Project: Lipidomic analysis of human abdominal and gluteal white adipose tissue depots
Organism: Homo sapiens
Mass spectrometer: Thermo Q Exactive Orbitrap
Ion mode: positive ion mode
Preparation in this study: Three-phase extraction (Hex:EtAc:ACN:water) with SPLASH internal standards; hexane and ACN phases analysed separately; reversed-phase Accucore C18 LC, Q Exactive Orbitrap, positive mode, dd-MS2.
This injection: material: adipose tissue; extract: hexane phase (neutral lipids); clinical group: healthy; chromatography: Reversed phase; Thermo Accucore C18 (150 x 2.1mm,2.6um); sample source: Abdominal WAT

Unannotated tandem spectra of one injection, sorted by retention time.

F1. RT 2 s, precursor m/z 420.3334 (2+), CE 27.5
65.8746 272
69.0706 73
80.9485 76
83.0861 124
89.0603 304
90.9773 63
95.0860 227
96.9644 115
107.0707 69
107.0861 131
109.1016 186
121.1017 211
125.0963 51
133.0862 211
135.1171 794
149.1329 79
151.0969 146
153.1275 213
164.9208 98
171.1382 65
177.1126 70
191.1796 485
195.1229 999
209.1906 99
220.9353 47
284.8499 75
294.8787 114
318.8454 63

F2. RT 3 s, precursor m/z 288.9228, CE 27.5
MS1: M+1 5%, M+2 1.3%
90.9772 999
220.9348 124

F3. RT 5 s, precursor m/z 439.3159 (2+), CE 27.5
65.6609 105
65.6628 368
69.0706 92
71.0863 57
81.0706 111
83.0862 142
89.0603 999
90.9773 59
93.0705 58
96.9654 141
107.0860 131
121.1016 174
133.0862 923
134.0894 76
135.1171 586
136.1207 51
149.1174 158
149.1329 82
164.9206 104
177.1125 209
191.1795 199
195.1232 62
239.1492 151
240.1521 71
283.1757 86
294.8788 53
371.1632 556
371.2278 50

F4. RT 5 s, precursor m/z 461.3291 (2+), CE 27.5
65.7344 53
83.0861 91
89.0603 999
96.9640 533
97.1016 52
107.0708 83
107.0858 157
107.9673 55
109.1017 67
112.9617 61
121.1016 166
127.0384 50
133.0862 815
135.1171 892
149.1174 185
164.9209 68
170.1472 50
177.1122 327
180.8943 59
191.1793 138
200.3322 54
228.3095 90
239.1497 87
261.6780 52
283.1762 64
327.2010 99
402.1668 55
887.2092 57

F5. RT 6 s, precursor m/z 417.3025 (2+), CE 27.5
66.3017 116
66.3041 350
66.3064 84
66.3105 167
66.3121 201
66.3136 88
80.9484 147
82.9455 114
83.0861 158
89.0603 999
90.9772 129
96.9632 232
107.0706 109
107.0859 155
107.9676 80
121.1014 230
133.0862 836
135.1170 727
177.1124 261
191.1796 246
220.9344 103
239.1488 242
283.1753 161
327.2021 84
357.1470 109
414.4988 84
587.6132 89
688.2699 80

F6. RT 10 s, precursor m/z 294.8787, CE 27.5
57.0707 44
65.9267 73
65.9287 56
90.9773 97
96.9223 77
96.9628 42
137.0600 53
164.9207 999
226.8915 58
244.9023 77
277.2172 48
286.9492 92

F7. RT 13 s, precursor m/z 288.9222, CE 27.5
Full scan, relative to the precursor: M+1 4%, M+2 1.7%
90.9773 999
220.9348 123

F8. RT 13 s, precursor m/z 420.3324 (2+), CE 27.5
59.0499 52
83.0862 142
89.0603 337
90.9772 85
95.0862 192
96.9628 167
96.9662 60
107.0708 96
107.0860 136
109.1017 123
121.1014 190
125.0964 55
133.0861 275
135.1171 999
149.1174 60
149.1327 115
151.0967 198
153.1275 152
164.9209 133
171.1383 76
177.1123 56
191.1797 433
195.1231 925
209.1906 64
228.8524 53
284.8498 78
294.8787 126
318.8460 74

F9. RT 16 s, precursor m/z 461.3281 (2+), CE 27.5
65.7658 543
79.8391 63
80.9484 107
83.0862 86
87.0446 117
89.0603 944
95.0861 114
96.9627 148
96.9659 90
107.0708 117
107.0860 198
109.1015 85
119.0861 89
121.1016 194
133.0862 971
135.1171 999
136.1203 79
149.1175 202
151.0962 87
164.9206 76
177.1124 303
191.1796 223
239.1489 93
327.2023 66
350.2502 64
390.2564 75
426.3317 63
758.5693 76

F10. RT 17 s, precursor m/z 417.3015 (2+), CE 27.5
66.3060 308
66.3083 143
66.3102 79
66.3122 108
66.3137 161
66.3152 146
80.9485 119
82.9456 122
83.0862 111
87.0811 81
89.0603 999
96.9632 176
107.0862 132
109.1014 85
121.1017 189
133.0861 958
135.1171 741
149.1176 144
149.1329 104
164.9210 97
177.1124 288
191.1798 243
220.9341 115
228.9906 76
239.1486 173
283.1758 158
314.0237 75
357.1472 168

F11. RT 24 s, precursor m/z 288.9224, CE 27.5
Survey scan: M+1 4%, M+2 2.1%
90.9773 999
220.9348 136

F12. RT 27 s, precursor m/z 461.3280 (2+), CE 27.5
65.7671 535
69.0707 57
83.0861 112
89.0603 999
90.1284 51
93.0704 94
96.9634 217
107.0707 78
107.0859 186
107.5828 53
119.0856 56
121.1013 149
133.0862 919
135.1171 812
149.1173 155
164.9207 103
177.1124 169
191.1796 192
195.1229 52
215.7048 53
239.1489 83
247.9981 53
256.4680 52
283.1758 74
327.2016 83
426.3286 70
594.2384 54
791.6235 57
